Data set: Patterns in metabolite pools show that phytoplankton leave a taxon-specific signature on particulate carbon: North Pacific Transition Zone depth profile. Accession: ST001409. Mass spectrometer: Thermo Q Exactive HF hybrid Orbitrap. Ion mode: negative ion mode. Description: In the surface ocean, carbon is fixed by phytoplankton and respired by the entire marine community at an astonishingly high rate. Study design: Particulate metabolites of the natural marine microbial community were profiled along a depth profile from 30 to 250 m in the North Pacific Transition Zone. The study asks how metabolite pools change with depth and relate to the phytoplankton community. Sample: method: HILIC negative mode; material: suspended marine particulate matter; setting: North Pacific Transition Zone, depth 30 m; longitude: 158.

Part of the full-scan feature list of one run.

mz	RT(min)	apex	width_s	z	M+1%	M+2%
162.067	17.80	9.5e4	17	-	-	-
88.039	17.81	1.1e5	8	-	-	-
129.091	17.83	1.7e5	43	-	-	-
196.885	17.83	1.5e5	23	-	-	-
110.035	17.84	1.7e5	64	-	-	-
61.998	17.86	1.6e5	9	-	-	-
128.034	17.87	1.4e5	22	-	-	-
68.013	17.92	3.3e5	32	-	-	-
65.013	17.92	2.5e5	16	-	-	-
98.024	17.92	2.2e5	44	-	-	-
107.024	17.92	2.0e5	23	-	-	-
95.024	17.92	2.0e5	32	-	-	-
313.005	17.92	1.3e5	26	-	-	-
138.019	17.92	1.0e5	7	-	-	-
162.893	17.93	1.0e5	9	-	-	-
107.043	17.95	1.9e5	20	-	-	-
150.067	17.95	1.7e5	32	-	-	-
82.040	17.96	2.2e5	33	-	-	-
98.973	17.96	1.8e5	21	-	-	-
172.062	17.96	9.4e4	5	-	-	-
227.557	17.98	2.2e5	24	-	-	-
145.051	18.00	5.1e5	13	-	-	-
135.944	18.00	4.9e5	88	-	-	-
118.040	18.00	2.6e5	18	-	-	-
157.051	18.00	2.1e5	10	-	-	-
60.957	18.01	3.4e5	61	-	-	-
226.054	18.01	1.1e5	39	-	-	-
352.825	18.01	1.1e5	6	-	-	-
97.040	18.03	1.0e5	15	-	-	-
196.923	18.04	2.2e5	25	-	-	-
122.035	18.06	2.8e5	28	-	-	-
64.000	18.06	1.4e5	6	-	-	-
121.040	18.06	1.4e5	9	-	-	-
111.055	18.06	1.0e5	21	-	-	-
148.051	18.07	3.3e5	6	-	-	-
134.035	18.07	2.8e5	20	-	-	-
112.936	18.07	2.7e5	12	-	-	-
123.055	18.07	2.0e5	18	-	-	-
147.067	18.07	1.7e5	5	-	-	-
133.051	18.07	1.6e5	17	-	-	-
124.051	18.07	1.4e5	7	-	-	-
177.078	18.07	1.2e5	7	-	-	-
171.067	18.09	1.8e5	15	-	-	-
314.877	18.09	1.1e5	5	-	-	-
138.066	18.09	9.4e4	15	-	-	-
125.899	18.10	4.5e5	28	-	-	-
129.055	18.12	1.9e5	75	-	-	-
61.003	18.14	4.4e5	6	-	-	-
171.139	18.14	1.9e5	88	-	-	-
108.019	18.14	1.7e5	21	-	-	-
143.071	18.15	1.2e5	12	-	-	-
158.008	18.17	1.4e5	4	-	-	-
100.039	18.17	1.0e5	11	-	-	-
102.055	18.18	1.2e5	7	-	-	-
61.018	18.23	3.6e5	21	-	-	-
60.974	18.23	1.9e5	12	-	-	-
61.009	18.23	1.9e5	33	-	-	-
456.810	18.23	1.3e5	28	-	-	-
218.905	18.23	1.2e5	33	-	-	-
232.875	18.24	1.4e5	32	-	-	-
61.037	18.24	1.4e5	7	-	-	-
116.906	18.24	1.2e5	48	-	-	-
116.934	18.26	4.5e5	101	-	-	-
88.003	18.26	1.3e5	60	-	-	-
159.067	18.28	1.4e5	15	-	-	-
128.035	18.29	1.7e5	16	-	-	-
330.843	18.29	1.6e5	78	-	-	-
216.831	18.29	1.3e5	12	-	-	-
91.039	18.29	1.2e5	33	-	-	-
60.957	18.31	3.5e5	32	-	-	-
224.906	18.32	1.2e5	18	-	-	-
221.801	18.32	9.1e4	18	-	-	-
117.018	18.34	1.1e5	23	-	-	-
60.948	18.35	4.4e5	38	-	-	-
61.027	18.35	3.4e5	33	-	-	-
93.034	18.37	3.3e5	24	-	-	-
314.878	18.38	1.2e5	16	-	-	-
189.078	18.38	9.9e4	7	-	-	-
60.957	18.40	2.8e5	15	-	-	-
147.067	18.40	9.0e4	7	-	-	-
131.036	18.41	2.5e5	11	-	-	-
159.067	18.41	1.7e5	8	-	-	-
162.067	18.41	1.5e5	10	-	-	-
107.933	18.41	1.1e5	10	-	-	-
61.005	18.43	1.8e5	14	-	-	-
308.049	18.43	1.6e5	14	-	-	-
143.915	18.43	1.4e5	18	-	-	-
313.005	18.43	9.4e4	7	-	-	-
130.040	18.45	2.5e5	9	-	-	-
118.040	18.45	1.8e5	8	-	-	-
133.051	18.45	1.3e5	13	-	-	-
227.559	18.46	2.2e5	21	-	-	-
213.073	18.46	1.2e5	13	-	-	-
358.842	18.46	1.0e5	15	-	-	-
336.860	18.48	2.8e5	42	-	-	-
143.071	18.48	1.1e5	9	-	-	-
61.009	18.52	1.9e5	23	-	-	-
157.015	18.52	1.7e5	56	-	-	-
196.976	18.55	3.9e5	10	-	-	-
232.875	18.55	1.7e5	40	-	-	-
294.850	18.55	1.2e5	12	-	-	-
214.833	18.57	3.0e5	53	-	-	-
346.873	18.59	3.7e5	80	-	-	-
348.870	18.59	3.0e5	65	-	-	-
88.003	18.59	1.3e5	51	-	-	-
101.035	18.60	1.5e5	27	-	-	-
352.825	18.62	1.3e5	16	-	-	-
61.003	18.65	2.2e5	13	-	-	-
61.004	18.65	1.8e5	12	-	-	-
82.040	18.65	1.2e5	19	-	-	-
358.842	18.65	1.2e5	7	-	-	-
125.899	18.66	6.2e5	36	-	-	-
143.071	18.66	1.2e5	11	-	-	-
61.009	18.68	1.7e5	22	-	-	-
157.051	18.68	1.3e5	10	-	-	-
60.974	18.71	1.9e5	17	-	-	-
61.037	18.71	1.5e5	7	-	-	-
131.036	18.74	2.6e5	14	-	-	-
118.040	18.74	2.0e5	10	-	-	-
149.046	18.74	1.1e5	13	-	-	-
97.040	18.76	1.4e5	8	-	-	-
254.857	18.77	2.3e5	32	-	-	-
456.810	18.77	9.8e4	8	-	-	-
122.035	18.79	2.4e5	11	-	-	-
150.067	18.79	2.3e5	28	-	-	-
125.035	18.79	2.1e5	7	-	-	-
171.067	18.79	1.8e5	15	-	-	-
159.067	18.79	1.8e5	10	-	-	-
175.062	18.79	1.6e5	7	-	-	-
136.051	18.80	3.5e5	12	-	-	-
121.040	18.80	1.2e5	16	-	-	-
116.934	18.82	5.0e5	145	-	-	-
61.018	18.82	3.6e5	9	-	-	-
74.024	18.82	1.9e5	81	-	-	-
103.998	18.82	1.2e5	15	-	-	-
93.008	18.82	9.3e4	7	-	-	-
258.882	18.84	1.7e5	61	-	-	-
221.801	18.84	1.2e5	15	-	-	-
227.555	18.85	2.2e5	8	-	-	-
65.013	18.90	2.2e5	19	-	-	-
60.977	18.91	1.9e5	7	-	-	-
118.903	18.93	1.1e5	22	-	-	-
107.043	18.94	2.0e5	39	-	-	-
223.798	18.94	1.5e5	81	-	-	-
308.049	18.94	1.1e5	15	-	-	-
61.027	18.98	3.4e5	4	-	-	-
199.170	18.98	9.3e4	9	-	-	-
158.934	19.01	3.1e5	76	-	-	-
152.917	19.01	3.1e5	73	-	-	-
128.035	19.01	1.3e5	31	-	-	-
294.850	19.01	1.2e5	9	-	-	-
132.056	19.02	5.7e5	7	-	-	-
227.558	19.02	2.3e5	53	-	-	-
163.062	19.02	2.3e5	11	-	-	-
150.067	19.02	1.9e5	17	-	-	-
110.035	19.02	1.7e5	40	-	-	-
61.037	19.02	1.4e5	11	-	-	-
147.067	19.02	1.2e5	4	-	-	-
145.051	19.04	4.5e5	11	-	-	-
95.024	19.04	3.0e5	7	-	-	-
107.024	19.04	2.9e5	8	-	-	-
131.036	19.04	2.8e5	8	-	-	-
120.056	19.04	2.6e5	11	-	-	-
97.040	19.04	2.1e5	12	-	-	-
365.037	19.04	1.8e5	11	-	-	-
125.035	19.04	1.6e5	27	-	-	-
111.019	19.04	1.5e5	6	-	-	-
175.062	19.04	1.3e5	7	-	-	-
61.027	19.05	4.1e5	64	-	-	-
224.906	19.05	1.7e5	45	-	-	-
216.831	19.07	1.3e5	52	-	-	-
122.035	19.09	2.5e5	11	-	-	-
130.040	19.09	1.9e5	24	-	-	-
157.051	19.09	1.3e5	8	-	-	-
114.019	19.09	1.1e5	11	-	-	-
91.039	19.09	9.0e4	7	-	-	-
173.104	19.10	1.1e5	6	-	-	-
118.903	19.15	1.4e5	18	-	-	-
60.974	19.16	1.7e5	11	-	-	-
61.009	19.19	2.5e5	26	-	-	-
103.998	19.21	1.1e5	17	-	-	-
61.037	19.23	1.6e5	25	-	-	-
192.910	19.24	2.5e5	55	-	-	-
173.104	19.24	1.1e5	12	-	-	-
186.078	19.24	8.8e4	7	-	-	-
61.003	19.26	3.4e5	9	-	-	-
143.071	19.26	9.7e4	11	-	-	-
61.018	19.27	4.9e5	19	-	-	-
145.051	19.27	4.3e5	11	-	-	-
171.067	19.27	1.3e5	7	-	-	-
159.067	19.29	1.8e5	8	-	-	-
107.024	19.29	1.7e5	8	-	-	-
82.040	19.34	1.8e5	15	-	-	-
165.040	19.35	1.2e5	17	-	-	-
102.055	19.35	8.0e4	9	-	-	-
61.036	19.38	3.3e5	20	-	-	-
61.009	19.40	2.0e5	43	-	-	-
60.974	19.41	2.2e5	12	-	-	-
226.054	19.41	1.2e5	37	-	-	-
60.957	19.43	3.2e5	10	-	-	-
103.998	19.43	1.1e5	8	-	-	-
260.874	19.45	2.5e5	8	-	-	-
258.883	19.45	1.7e5	21	-	-	-
144.975	19.46	1.4e5	22	-	-	-
118.941	19.48	4.1e5	21	-	-	-
61.027	19.48	3.5e5	10	-	-	-
61.009	19.49	2.8e5	54	-	-	-
61.005	19.51	1.8e5	7	-	-	-
138.019	19.54	1.3e5	73	-	-	-
134.864	19.55	2.7e5	9	-	-	-
133.051	19.57	2.8e5	14	-	-	-
216.089	19.57	1.1e5	10	-	-	-
61.010	19.59	1.8e5	25	-	-	-
169.833	19.59	9.9e4	7	-	-	-
101.035	19.60	1.4e5	61	-	-	-
116.906	19.60	1.2e5	14	-	-	-
223.798	19.60	1.2e5	23	-	-	-
118.903	19.62	9.2e4	9	-	-	-
149.009	19.65	1.4e5	22	-	-	-
213.074	19.65	1.2e5	8	-	-	-
121.051	19.68	2.7e5	18	-	-	-
137.035	19.68	1.8e5	25	-	-	-
60.957	19.73	3.8e5	65	-	-	-
103.998	19.73	1.2e5	9	-	-	-
114.019	19.73	1.2e5	30	-	-	-
122.035	19.76	5.1e5	8	-	-	-
131.036	19.76	3.7e5	12	-	-	-
61.027	19.76	3.6e5	25	-	-	-
118.040	19.76	3.4e5	18	-	-	-
123.055	19.76	3.0e5	19	-	-	-
187.062	19.76	1.3e5	7	-	-	-
92.024	19.78	6.5e5	9	-	-	-
61.002	19.78	5.9e5	13	-	-	-
134.035	19.78	5.6e5	6	-	-	-
120.056	19.78	5.1e5	6	-	-	-
107.024	19.78	4.9e5	7	-	-	-
65.997	19.78	4.5e5	11	-	-	-
163.062	19.78	4.5e5	6	-	-	-
108.019	19.78	4.3e5	5	-	-	-
130.040	19.78	4.1e5	7	-	-	-
150.067	19.78	4.0e5	6	-	-	-
124.051	19.78	3.9e5	6	-	-	-
171.067	19.78	3.9e5	10	-	-	-
110.035	19.78	3.7e5	7	-	-	-
95.024	19.78	3.5e5	15	-	-	-
81.045	19.78	3.4e5	38	-	-	-
159.067	19.78	3.3e5	7	-	-	-
133.051	19.78	3.2e5	6	-	-	-
157.051	19.78	3.1e5	13	-	-	-
138.066	19.78	3.0e5	5	-	-	-
111.019	19.78	2.9e5	6	-	-	-
162.067	19.78	2.9e5	10	-	-	-
125.035	19.78	2.9e5	13	-	-	-
121.040	19.78	2.8e5	17	-	-	-
175.062	19.78	2.6e5	20	-	-	-
99.019	19.78	2.4e5	20	-	-	-
177.078	19.78	1.9e5	25	-	-	-
61.017	19.79	5.7e5	8	-	-	-
157.015	19.79	1.4e5	30	-	-	-
184.938	19.79	1.1e5	24	-	-	-
60.957	19.81	2.7e5	10	-	-	-
94.029	19.82	1.2e5	9	-	-	-
192.910	19.84	1.7e5	10	-	-	-
60.870	19.86	6.1e5	9	-	-	-
88.003	19.86	1.3e5	47	-	-	-
91.039	19.89	9.2e4	10	-	-	-
145.051	19.90	6.3e5	5	-	-	-
171.067	19.92	1.7e5	5	-	-	-
258.882	19.92	1.5e5	12	-	-	-
224.907	19.92	1.1e5	11	-	-	-
107.933	19.94	1.4e5	8	-	-	-
64.000	19.94	1.3e5	6	-	-	-
128.035	19.94	1.1e5	49	-	-	-
100.039	19.95	1.7e5	12	-	-	-
118.903	19.95	1.4e5	25	-	-	-
60.974	19.97	2.3e5	26	-	-	-
125.899	20.00	5.3e5	161	-	-	-
60.870	20.02	6.2e5	8	-	-	-
61.027	20.02	3.3e5	14	-	-	-
227.558	20.02	2.1e5	29	-	-	-
147.067	20.03	2.0e5	21	-	-	-
136.051	20.06	6.0e5	10	-	-	-
107.024	20.06	3.3e5	14	-	-	-
125.035	20.06	2.7e5	7	-	-	-
121.040	20.06	2.0e5	10	-	-	-
80.011	20.06	1.5e5	10	-	-	-
256.891	20.06	1.5e5	41	-	-	-
119.024	20.06	1.3e5	11	-	-	-
213.073	20.06	9.5e4	10	-	-	-
192.910	20.09	1.4e5	14	-	-	-
122.967	20.13	1.2e5	5	-	-	-
82.029	20.14	5.7e5	4	-	-	-
68.013	20.14	5.5e5	15	-	-	-
65.013	20.14	5.5e5	11	-	-	-
92.024	20.14	4.9e5	4	-	-	-
111.019	20.14	1.9e5	4	-	-	-
138.066	20.14	1.8e5	10	-	-	-
224.906	20.14	1.3e5	21	-	-	-
61.009	20.16	3.0e5	23	-	-	-
60.975	20.17	1.9e5	41	-	-	-
129.091	20.17	1.6e5	109	-	-	-
61.003	20.19	2.8e5	7	-	-	-
91.039	20.21	1.2e5	14	-	-	-
118.903	20.22	9.3e4	4	-	-	-
227.559	20.25	2.2e5	20	-	-	-
97.972	20.27	1.8e5	30	-	-	-
131.035	20.29	3.5e5	8	-	-	-
121.040	20.29	1.9e5	7	-	-	-
162.067	20.29	1.8e5	8	-	-	-
157.051	20.29	1.8e5	10	-	-	-
107.043	20.29	1.5e5	14	-	-	-
93.008	20.29	1.5e5	8	-	-	-
97.040	20.29	1.4e5	11	-	-	-
223.798	20.30	1.2e5	9	-	-	-
138.019	20.32	1.7e5	7	-	-	-
216.831	20.33	9.9e4	11	-	-	-
149.009	20.33	9.8e4	8	-	-	-
80.011	20.35	1.4e5	17	-	-	-
61.027	20.38	3.6e5	9	-	-	-
122.035	20.38	2.9e5	12	-	-	-
175.062	20.38	1.4e5	11	-	-	-
159.067	20.38	1.4e5	11	-	-	-
157.015	20.38	1.3e5	30	-	-	-
113.035	20.38	9.7e4	15	-	-	-
122.967	20.40	1.5e5	11	-	-	-
152.917	20.40	9.5e4	9	-	-	-
61.009	20.41	1.9e5	8	-	-	-
116.906	20.41	1.8e5	39	-	-	-
226.054	20.44	1.4e5	12	-	-	-
61.002	20.46	4.7e5	8	-	-	-
328.880	20.46	2.3e5	9	-	-	-
235.905	20.48	1.3e5	8	-	-	-
129.091	20.52	2.2e5	33	-	-	-
61.009	20.52	1.8e5	8	-	-	-
148.051	20.54	4.6e5	12	-	-	-
138.066	20.54	1.8e5	11	-	-	-
107.043	20.54	1.8e5	22	-	-	-
111.019	20.54	1.2e5	7	-	-	-
288.888	20.55	8.9e4	12	-	-	-
91.039	20.55	8.7e4	10	-	-	-
223.798	20.55	6.8e4	9	-	-	-
227.559	20.57	1.9e5	9	-	-	-
152.917	20.57	8.3e4	7	-	-	-
121.040	20.59	1.8e5	22	-	-	-
160.051	20.59	1.2e5	18	-	-	-
192.910	20.59	1.2e5	9	-	-	-
61.004	20.60	1.8e5	6	-	-	-
60.978	20.60	1.6e5	19	-	-	-
156.943	20.62	5.2e5	112	-	-	-
61.036	20.62	3.5e5	81	-	-	-
60.974	20.62	1.5e5	18	-	-	-
302.035	20.62	1.1e5	6	-	-	-
112.998	20.62	1.0e5	6	-	-	-
224.906	20.62	9.5e4	13	-	-	-
206.047	20.62	9.4e4	11	-	-	-
61.027	20.64	3.3e5	33	-	-	-
88.003	20.64	1.5e5	31	-	-	-
143.071	20.64	9.8e4	16	-	-	-
186.078	20.65	1.2e5	14	-	-	-
60.957	20.67	3.1e5	6	-	-	-
133.051	20.67	2.3e5	24	-	-	-
149.046	20.67	1.6e5	7	-	-	-
256.891	20.67	1.5e5	64	-	-	-
167.057	20.67	1.3e5	12	-	-	-
107.933	20.67	1.1e5	26	-	-	-
294.904	20.68	8.9e4	7	-	-	-
99.019	20.71	1.6e5	17	-	-	-
235.905	20.71	1.0e5	6	-	-	-
108.019	20.73	1.6e5	13	-	-	-
157.015	20.73	1.0e5	15	-	-	-
137.940	20.74	2.4e5	10	-	-	-
130.040	20.74	2.0e5	23	-	-	-
138.019	20.74	9.6e4	29	-	-	-
149.009	20.76	1.4e5	11	-	-	-
223.798	20.76	1.2e5	6	-	-	-
116.906	20.78	1.1e5	21	-	-	-
60.957	20.79	4.0e5	63	-	-	-
118.903	20.79	1.0e5	13	-	-	-
80.011	20.81	1.9e5	10	-	-	-
88.003	20.81	1.3e5	14	-	-	-
91.039	20.81	1.1e5	6	-	-	-
111.055	20.82	1.7e5	23	-	-	-
394.852	20.82	1.1e5	9	-	-	-
213.073	20.86	1.2e5	24	-	-	-
61.003	20.87	2.3e5	7	-	-	-
60.974	20.87	2.0e5	17	-	-	-
184.938	20.87	1.5e5	18	-	-	-
288.887	20.87	1.2e5	9	-	-	-
136.862	20.87	9.2e4	7	-	-	-
191.019	20.89	1.2e5	23	-	-	-
222.915	20.90	4.0e5	117	-	-	-
196.935	20.90	1.4e5	63	-	-	-
117.018	20.90	1.3e5	9	-	-	-
168.050	20.90	9.3e4	12	-	-	-
122.035	20.92	3.7e5	6	-	-	-
65.997	20.92	1.8e5	8	-	-	-
206.047	20.93	1.1e5	6	-	-	-
235.905	20.97	1.2e5	10	-	-	-
226.054	20.98	1.1e5	14	-	-	-
262.908	21.01	3.1e5	68	-	-	-
